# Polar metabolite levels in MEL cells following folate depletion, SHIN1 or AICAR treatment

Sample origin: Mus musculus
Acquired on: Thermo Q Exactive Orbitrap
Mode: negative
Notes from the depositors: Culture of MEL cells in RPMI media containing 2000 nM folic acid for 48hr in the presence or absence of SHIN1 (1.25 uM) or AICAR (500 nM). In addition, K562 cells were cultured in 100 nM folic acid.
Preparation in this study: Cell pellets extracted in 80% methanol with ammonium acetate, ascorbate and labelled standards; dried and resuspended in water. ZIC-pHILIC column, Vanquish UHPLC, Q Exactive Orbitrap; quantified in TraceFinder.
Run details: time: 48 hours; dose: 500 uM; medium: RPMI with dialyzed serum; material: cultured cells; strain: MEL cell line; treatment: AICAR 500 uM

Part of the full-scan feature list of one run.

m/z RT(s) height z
304.980 472 1.0e5 -
466.100 472 9.7e4 -
127.040 474 4.5e5 -
221.030 474 4.4e5 -
425.057 474 4.2e5 -
255.062 474 3.9e5 -
283.068 474 3.6e5 -
151.996 474 3.5e5 -
111.008 474 3.1e5 -
346.046 474 3.1e5 -
215.019 474 2.6e5 -
275.021 474 2.6e5 -
247.026 474 2.4e5 -
145.050 474 2.3e5 -
337.003 474 2.1e5 -
237.124 474 2.0e5 -
189.040 474 2.0e5 -
467.067 474 1.8e5 -
290.032 474 1.8e5 -
316.048 474 1.7e5 -
229.035 474 1.7e5 -
440.068 474 1.4e5 -
448.054 474 1.4e5 -
286.970 474 1.4e5 -
141.019 474 1.4e5 -
303.051 474 1.4e5 -
322.058 474 1.3e5 -
374.041 474 1.3e5 -
406.042 474 1.1e5 -
186.040 474 1.1e5 -
100.040 474 1.1e5 -
421.053 474 1.1e5 -
276.072 474 1.1e5 -
154.014 474 1.0e5 -
177.040 474 1.0e5 -
235.045 474 9.7e4 -
229.046 474 8.3e4 -
349.068 474 8.2e4 -
337.058 474 7.4e4 -
245.030 476 7.2e5 -
259.009 476 5.8e5 -
304.048 476 5.1e5 -
144.006 476 4.4e5 -
375.037 476 4.2e5 -
272.088 476 3.8e5 -
76.970 476 3.8e5 -
259.026 476 2.8e5 -
318.027 476 2.7e5 -
403.060 476 2.5e5 -
332.062 476 2.4e5 -
278.062 476 2.3e5 -
172.958 476 2.3e5 -
113.024 476 2.2e5 -
323.062 476 2.2e5 -
192.023 476 2.1e5 -
274.056 476 1.6e5 -
289.019 476 1.5e5 -
337.041 476 1.5e5 -
189.051 476 1.4e5 -
201.004 476 1.3e5 -
159.066 476 1.3e5 -
363.056 476 1.3e5 -
283.057 476 1.3e5 -
336.057 476 1.2e5 -
301.067 476 1.2e5 -
116.959 476 1.0e5 -
394.043 476 1.0e5 -
203.019 476 9.0e4 -
100.004 476 8.2e4 -
139.999 476 7.7e4 -
432.059 476 7.4e4 -
302.051 476 7.3e4 -
228.998 479 1.0e6 1
377.053 479 2.6e5 -
234.061 479 2.2e5 -
198.040 479 2.0e5 -
287.004 479 1.8e5 -
377.072 479 1.7e5 -
308.062 479 1.5e5 -
262.056 479 1.1e5 -
205.046 479 1.0e5 -
199.024 479 8.7e4 -
168.030 479 8.5e4 -
185.009 479 7.4e4 -
327.083 479 7.4e4 -
124.988 481 7.8e5 -
155.009 481 1.9e5 -
272.040 481 1.7e5 -
281.248 481 1.2e5 -
293.068 481 1.2e5 -
259.045 481 1.0e5 -
90.971 481 1.0e5 -
362.072 481 8.8e4 -
140.035 481 8.3e4 -
300.037 481 8.1e4 -
348.056 481 7.2e4 -
173.000 483 7.8e5 -
350.054 483 5.1e5 -
146.017 483 3.3e5 -
209.030 483 3.2e5 -
301.020 483 2.9e5 -
383.114 483 2.6e5 -
386.033 483 2.6e5 -
231.014 483 1.9e5 -
103.999 483 1.9e5 -
86.025 483 1.6e5 -
372.970 483 1.6e5 -
135.971 483 1.5e5 -
335.025 483 1.3e5 -
351.020 483 8.1e4 -
189.004 485 1.1e6 -
348.037 485 9.5e5 -
334.058 485 9.4e5 -
286.025 485 9.1e5 -
130.998 485 7.4e5 -
361.021 485 7.0e5 -
353.053 485 6.5e5 -
386.017 485 5.7e5 -
254.697 485 5.2e5 -
373.022 485 4.6e5 -
142.014 485 4.2e5 -
281.050 485 4.1e5 -
172.001 485 3.9e5 -
362.053 485 3.4e5 -
331.011 485 3.3e5 -
333.062 485 2.7e5 -
276.040 485 2.5e5 -
217.016 485 2.5e5 -
323.078 485 2.4e5 -
352.069 485 2.3e5 -
204.051 485 2.3e5 -
132.030 485 2.3e5 -
378.134 485 2.1e5 -
292.035 485 2.1e5 -
290.051 485 2.1e5 -
360.057 485 2.0e5 -
343.011 485 1.9e5 -
308.079 485 1.9e5 -
360.025 485 1.8e5 -
388.033 485 1.7e5 -
172.984 485 1.6e5 -
158.993 485 1.5e5 -
390.048 485 1.3e5 -
372.038 485 1.2e5 -
385.021 485 1.2e5 -
126.019 485 1.2e5 -
403.032 485 1.2e5 -
457.023 485 1.2e5 -
144.975 485 8.3e4 -
164.980 488 1.0e6 -
218.030 488 7.5e5 -
344.031 488 7.4e5 -
293.032 488 7.3e5 -
259.093 488 6.3e5 -
351.037 488 5.3e5 -
285.072 488 4.9e5 -
85.029 488 4.8e5 -
289.037 488 4.7e5 -
250.986 488 4.6e5 -
346.058 488 4.4e5 -
160.025 488 4.4e5 -
162.041 488 4.4e5 -
101.024 488 4.2e5 -
207.014 488 4.2e5 -
88.988 488 4.0e5 -
158.009 488 4.0e5 -
428.979 488 3.8e5 -
95.980 488 3.2e5 -
366.048 488 3.2e5 -
322.046 488 3.1e5 -
349.057 488 3.0e5 -
172.995 488 2.8e5 -
118.998 488 2.5e5 -
174.988 488 2.5e5 -
212.989 488 2.5e5 -
263.040 488 2.3e5 -
194.991 488 2.1e5 -
289.056 488 2.1e5 -
96.977 488 2.0e5 -
115.999 488 2.0e5 -
245.077 488 1.9e5 -
102.019 488 1.8e5 -
349.022 488 1.7e5 -
179.019 488 1.7e5 -
164.056 488 1.6e5 -
363.037 488 1.5e5 -
333.026 488 1.5e5 -
98.025 488 1.5e5 -
315.016 488 1.4e5 -
156.030 488 1.2e5 -
170.046 488 1.2e5 -
283.012 488 9.1e4 -
166.054 490 9.5e5 -
111.020 490 6.8e5 -
399.937 490 6.6e5 -
334.046 490 6.1e5 -
100.988 490 4.8e5 -
321.027 490 4.5e5 -
238.007 490 3.2e5 -
378.997 490 2.6e5 -
